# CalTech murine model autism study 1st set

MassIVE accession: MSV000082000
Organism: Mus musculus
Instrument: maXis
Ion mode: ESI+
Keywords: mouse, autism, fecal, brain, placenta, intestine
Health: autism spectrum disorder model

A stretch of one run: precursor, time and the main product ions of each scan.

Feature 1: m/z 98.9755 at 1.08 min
strong (>30%): 98.9759

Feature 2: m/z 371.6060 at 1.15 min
strong (>30%): 307.0851 308.0833 130.0491 231.0396 363.0841 177.0346 76.0245
medium (5-30%): 299.0688 297.0818 355.0718 232.0506 196.0638 137.0672 182.9950 202.0043 271.0713 334.0907 349.0494 235.0222 369.2209 369.9949 290.9760 205.0157 222.9263 229.2006 340.0764 170.9942 211.0667

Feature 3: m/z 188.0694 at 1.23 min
strong (>30%): 188.0700 98.9751 116.9861
medium (5-30%): 161.0051 137.0325 143.1172 143.9892 143.0064 146.0090 146.9976 155.0935 128.9835 165.0103 183.0223 143.0471 179.0172 148.9951 146.9785 100.9921 141.9971 158.9727

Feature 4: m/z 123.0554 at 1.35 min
strong (>30%): 123.0559
weak (<5%): 86.6755

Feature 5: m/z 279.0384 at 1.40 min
strong (>30%): 177.0105 237.0265 158.9966 98.9739
medium (5-30%): 120.0801 195.0179 207.0169 128.9644 158.0078 146.9948 169.0284 240.9469 178.0094 134.9988 128.9884 125.1333 160.9874 194.9794 205.0911 216.9608 99.9718 119.0328 165.0107 203.0289 254.9711 166.0569 116.9830 178.9880

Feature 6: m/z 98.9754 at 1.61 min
strong (>30%): 98.9750

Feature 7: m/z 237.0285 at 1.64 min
strong (>30%): 98.9757 177.0075 195.0203 158.9958 237.0311 191.0215
medium (5-30%): 220.0590 226.0723 212.9928 178.0111 214.9419 159.9975 177.9869 216.0511 99.9750 219.0202 165.0000 209.0321 167.0218 98.9529 176.0055 194.9876 101.9929 151.9669 189.9199 196.0202 192.0646 190.0358

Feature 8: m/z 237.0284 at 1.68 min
strong (>30%): 177.0064 158.9964
medium (5-30%): 116.9865 195.0215 98.9776 193.9861 191.0202 202.1052 219.0246 116.9684 178.9797 185.9784 173.9850 196.9975 146.0611 173.0082 155.9723 199.0360 216.9496 172.9802 208.0165 210.0308 149.0101 195.9699 150.9727 164.9854 179.0177 194.0098

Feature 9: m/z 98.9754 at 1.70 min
strong (>30%): 98.9755
medium (5-30%): 81.9737

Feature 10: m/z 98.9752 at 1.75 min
strong (>30%): 98.9754

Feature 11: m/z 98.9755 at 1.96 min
strong (>30%): 98.9745

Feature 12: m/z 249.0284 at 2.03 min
strong (>30%): 207.0179 189.0058 136.0618
medium (5-30%): 161.0123 190.0108 128.9848 132.9571 98.9811 142.9996 209.0247 164.9642 174.9784 197.0258 202.9874 178.9262 225.0215 119.0313 170.9958 155.9728 153.0088 175.9800 179.0245 189.1923 189.9611 130.9631 184.9714
weak (<5%): 116.9871

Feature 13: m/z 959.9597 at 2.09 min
strong (>30%): 400.3789 957.9519 497.7446 513.8467 397.9453 776.8372 927.6405 376.8999 792.7908 809.3958 552.9847 567.8137 957.8399 480.5063 663.8654 728.4149 747.6963 838.0488 727.1506 739.9225 813.0641 878.9385 921.9893 472.7624 497.5276 639.4736 943.7842 525.7778

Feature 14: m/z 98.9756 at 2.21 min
strong (>30%): 98.9750
weak (<5%): 98.5105

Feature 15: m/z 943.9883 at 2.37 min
strong (>30%): 943.9904
medium (5-30%): 320.9565 760.6307 558.4506 863.9305 526.9897 705.8347 613.9411 614.5899 792.9152
weak (<5%): 619.9460 857.0236 602.7339 623.2178 771.0611 807.0222 594.8879 912.9979 509.9371 538.7141 898.7421 942.0730 242.0959 287.1985 483.5082 831.0423 318.9710 942.4702

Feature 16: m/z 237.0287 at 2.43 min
strong (>30%): 195.0190 177.0056 158.9976 98.9746
medium (5-30%): 116.9837 193.9878 166.0868 176.9793 191.0193 151.9668 237.0282 193.0293 175.0257 209.0303 219.2115 134.9949 214.9810 190.0146 159.9984 196.0219 219.0146 148.8589 166.9833 205.9840

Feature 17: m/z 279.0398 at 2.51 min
strong (>30%): 98.9749 195.0177 158.9960 177.0114
medium (5-30%): 219.0169 237.0239 116.9884 149.0226 219.1081 218.9014 175.9880 279.0395 175.0458 197.1569 176.9275 179.0162 150.0793 207.0241 277.1411 159.0385 256.9412 158.9128 277.1820 193.0083 259.1300 259.9895 115.0401 199.0466

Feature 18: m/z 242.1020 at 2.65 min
strong (>30%): 242.1009 98.9756
medium (5-30%): 155.9747 120.9178 177.0096 173.9853 198.9823 199.9870 136.9930 96.0798 158.9997 202.9816 226.0126 182.9761 200.9591 119.0339 158.0163 195.0060 185.0854 152.9440 161.0506 203.0605 180.9395
weak (<5%): 222.9859

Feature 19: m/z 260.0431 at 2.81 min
strong (>30%): 177.0082 195.0208 98.9763
medium (5-30%): 158.9939 200.0258 199.0011 237.0267 176.0192 211.1261 238.0437 160.9829 116.9847 198.0206 222.0391 238.9467 176.9668 236.9437 140.0019 156.9590 80.9500 160.0040 99.9765 219.0181 219.8691 196.9430 218.0198 220.0217 234.9555

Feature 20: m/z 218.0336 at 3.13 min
strong (>30%): 177.0052 158.9994 98.9736 195.0144 116.9878
medium (5-30%): 210.9537 191.9992 144.9630 199.9624 174.9821 203.0100 130.9913 218.0374 136.0743 156.9802 159.1320 200.9305 135.0029 175.9758 177.1874 193.0027 193.9737 185.0511 126.9783 139.9986 155.9743 178.9403 178.9663

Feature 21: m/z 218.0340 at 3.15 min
strong (>30%): 195.0177 158.9956 177.0090 98.9755
medium (5-30%): 116.9876 174.9899 155.9701 157.9586 208.1075 190.0230 191.0259 200.0276 140.0079 133.9609 134.9996 211.9906 131.0034 100.9876 151.9733 178.0094 176.0181 180.9993 141.9692 158.0064 191.9685 142.0949

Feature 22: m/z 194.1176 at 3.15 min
strong (>30%): 194.1197 135.0427
medium (5-30%): 153.9790 192.0659 170.9624 116.9836 136.0910 149.0279 171.9904 98.9754 136.0438 146.0265 120.0769 174.9644 174.9857 148.1307 173.1680 108.9709
weak (<5%): 140.9575

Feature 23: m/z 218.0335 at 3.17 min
strong (>30%): 98.9743 195.0219 177.0095 158.9995 156.9762
medium (5-30%): 173.9801 175.9934 195.2137 129.9952 143.9570 158.0548 186.0650 112.0577 161.0423 126.9805 114.9403 141.0047 172.9844 131.9478 176.0209 136.9267 154.9912 116.9866 133.9603 192.9907 136.0651 149.9832 199.0981

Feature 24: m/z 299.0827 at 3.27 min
strong (>30%): 136.0631 299.0818
medium (5-30%): 232.9734 137.0551 97.0299 135.0274 185.9619 221.1268 191.9959 199.0109 269.1027 168.1380 233.0622 137.9897
weak (<5%): 232.9235 98.9874 147.9117 152.0670 126.0559 187.1059 253.0433 257.2486 272.1283 195.0166 237.1416 249.0463 286.8645 297.1040

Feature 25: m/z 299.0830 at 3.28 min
strong (>30%): 136.0624
medium (5-30%): 288.8918 297.1621 158.1589 136.0252 279.2248 85.0306 97.0291 197.1240 288.0831 101.0256 269.0899 297.1417 98.0304 276.1563 283.1745 89.0617 193.1016 137.0697 228.0523 187.1061 266.0664 276.9146 178.9608 264.9624 136.9231 137.0408 148.1134

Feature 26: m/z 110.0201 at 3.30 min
strong (>30%): 87.0045 96.0104 99.0136
medium (5-30%): 98.0074 86.0066 89.0062 90.0087 99.9474 110.0194

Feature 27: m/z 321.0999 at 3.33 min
strong (>30%): 130.0488 321.1009 84.0434 104.0717 290.0841 308.0905
medium (5-30%): 231.0411 257.0762 141.0224 243.0215 129.1023 191.0391 301.0894 319.1875 172.1158 199.0756 292.0862 77.0453 144.0166 136.9370 140.0197 258.0816 304.1120 172.9550 185.0359 248.0714 284.1260 130.0889

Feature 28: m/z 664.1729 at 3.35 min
strong (>30%): 664.1761 566.1913
medium (5-30%): 437.1466 177.0316 438.1570 231.0397 184.1012 566.1520 293.1079 131.0429 292.0926 567.2001 175.0509 259.1124 141.0643 586.1358 308.0683 183.1167 618.0070 178.0317 500.0160 114.0361 373.8736 536.1301 152.0543 448.0873 535.1233 542.5768

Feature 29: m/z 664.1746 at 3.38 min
strong (>30%): 664.1768 437.1588
medium (5-30%): 566.1952 259.1129 110.0663 545.9311 209.0079 454.1372 360.0193 439.1517 127.0388 662.1876 243.0383 566.1597 628.6459 168.0663 416.5061 421.0275 532.9426 652.9071 134.0569 411.9396 420.9065 326.1139 551.1948 639.0582 569.0065 205.0677

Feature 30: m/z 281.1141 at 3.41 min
strong (>30%): 281.1123 166.0860 235.1124 120.0799
medium (5-30%): 206.1454 131.0508 147.0904 160.0108 177.0061 253.0169 202.0232 212.9301 87.0258 193.9959 207.1309 98.9737 105.0335 219.0103 236.0092 136.0808 145.0582 217.0928 231.0885 111.1167 172.0070 199.0414 116.0047 185.0015

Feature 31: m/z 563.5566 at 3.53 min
strong (>30%): 563.5566 136.0620 428.0389 508.0024
medium (5-30%): 272.1222 308.0883 331.0646 330.0630 463.9408 314.0404 349.1846 510.0002 394.0045 543.3291 561.3109 348.8547 326.9453 541.5655 402.2123 412.0059 217.1577 330.8243 419.7297 462.0981 245.0608 376.0033 404.9585 497.5679

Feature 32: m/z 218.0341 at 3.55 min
strong (>30%): 98.9757 195.0202
medium (5-30%): 158.9989 177.0068 175.9875 209.0330 124.0845 150.9632 116.9835 174.9827 200.9217 155.9747 167.9465

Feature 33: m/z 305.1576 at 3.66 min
strong (>30%): 305.1548
medium (5-30%): 303.1431 303.1872 246.0320 254.9210 131.0383 174.9823 178.1251 156.9655 256.0196 257.1087 236.0008 222.1286 251.1125 84.0350 168.0714 261.0964 232.0026 259.0726
weak (<5%): 175.1172 176.9673 205.0641 264.9922 165.0529 244.1818 266.9722 269.1542 129.1044

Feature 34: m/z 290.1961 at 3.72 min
strong (>30%): 290.1984
medium (5-30%): 85.0271 183.1487 227.9447 266.0518 197.0614 145.0516 192.9543 206.1026 144.1099 243.9052 288.1932 86.1029 143.9358 283.6891 179.9761 226.1392 168.9268 176.1164 223.0167 83.0874 158.0677 286.8260 136.0781 187.0776
weak (<5%): 222.9061 269.9964 274.1136

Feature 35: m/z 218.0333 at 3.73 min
strong (>30%): 98.9747 177.0055 158.9938 195.0143 176.0287 125.1024 162.0337 193.9749
medium (5-30%): 167.0023 115.0582 177.9562 201.1161 198.0188 140.0023 194.0373 191.9957 94.0222 165.0043 174.9821 200.1022 195.9591 118.9988

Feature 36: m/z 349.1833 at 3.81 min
strong (>30%): 349.1825
medium (5-30%): 201.1209 344.8635 174.0581 347.1436 177.0598 341.1696 122.0702 129.1027 136.0692 85.1010 135.0110 222.0272 227.0932 101.0647 120.9840 263.1296 303.2069 186.0009 239.0394 333.3549 281.0900
weak (<5%): 193.0439 200.1302 335.0399 121.0836 130.0864 171.1062

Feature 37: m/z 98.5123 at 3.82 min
strong (>30%): 87.0039 96.0086 83.0260 79.0191 82.9982

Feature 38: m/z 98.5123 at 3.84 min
strong (>30%): 87.0028 96.0145 86.0267
medium (5-30%): 86.0049

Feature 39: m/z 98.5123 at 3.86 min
strong (>30%): 87.0048 96.0083 77.9989 95.0294

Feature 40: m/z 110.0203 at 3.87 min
strong (>30%): 87.0050 99.0150 98.0161
medium (5-30%): 99.9490 82.9945 105.0132 96.0074

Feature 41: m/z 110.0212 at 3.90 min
strong (>30%): 87.0039 96.0103 77.9995 99.0119
medium (5-30%): 100.0165 104.0004 86.0037 90.0013 82.9980 87.0261 97.0106 99.1089

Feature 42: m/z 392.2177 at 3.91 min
strong (>30%): 392.2215 279.1280 211.1481
medium (5-30%): 390.2249 346.9958 317.1808 313.0212 212.1458 308.8396 353.6689 362.7174 353.1779 305.6781 281.1476 207.1033 246.0484 335.8394 147.1112 284.0859 134.0650 91.0548 159.0801 173.0885 383.7232 370.2431 219.0605 290.0612 304.0657

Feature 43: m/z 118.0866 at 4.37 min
strong (>30%): 118.0867
medium (5-30%): 98.9753

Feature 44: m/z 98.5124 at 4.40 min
strong (>30%): 96.0103 78.0068 87.0058 95.0309

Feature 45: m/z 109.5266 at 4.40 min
strong (>30%): 87.0044 96.0090
medium (5-30%): 77.9980 81.9996 76.9999 93.0328 99.9496

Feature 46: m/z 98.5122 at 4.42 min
strong (>30%): 87.0034 95.0333
medium (5-30%): 77.9986

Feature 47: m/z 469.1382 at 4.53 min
strong (>30%): 469.1399
medium (5-30%): 162.0564 448.4810 265.0763 104.0514 280.9741 428.8843 303.3345 310.0958 108.9810 411.7299 442.4228 225.1200 309.0292 374.1032 220.0439 340.1004 132.1025 136.0741 157.1103 179.0034 359.1764 175.1244 179.0441 204.8927 210.1485 234.1154 272.8484

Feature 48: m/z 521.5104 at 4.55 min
strong (>30%): 498.4921 502.2254
medium (5-30%): 507.5081 503.2224 136.0779 499.4791 515.2996 386.3859 414.6664 185.1600 487.9239 519.3209 197.1107 281.1637 368.1404 445.2776 308.0852 391.2139 513.7626 139.0732 142.1075 211.0756 413.2268 448.6846 466.8629 473.9016 350.1944 428.1205

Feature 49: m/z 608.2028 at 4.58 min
strong (>30%): 308.0918 608.2038 301.1201 255.1160 233.0611
medium (5-30%): 162.0215 283.1081 605.2953 156.0742 155.0846 310.0865 476.0297 129.1046 551.2408 605.8148 227.1142 298.7667 120.0827 302.1290 263.1489 421.1848 564.1490 569.9750 208.1107 435.1677 604.8220 606.3387 102.0556

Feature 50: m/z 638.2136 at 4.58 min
strong (>30%): 638.2056
medium (5-30%): 231.0496 331.1275 418.7162 129.1015 259.1051 365.1091 394.8792 467.2599 509.1674 544.1844 579.9797 575.7653 288.0663 372.1893 211.0653 321.0857 458.8537 630.5281 635.0839 565.1590 262.9128 332.1327 543.8417 636.3301 213.1180 316.1452 339.8823

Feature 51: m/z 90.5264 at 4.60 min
strong (>30%): 87.0041
medium (5-30%): 88.0228 79.0179 87.9742 78.9979
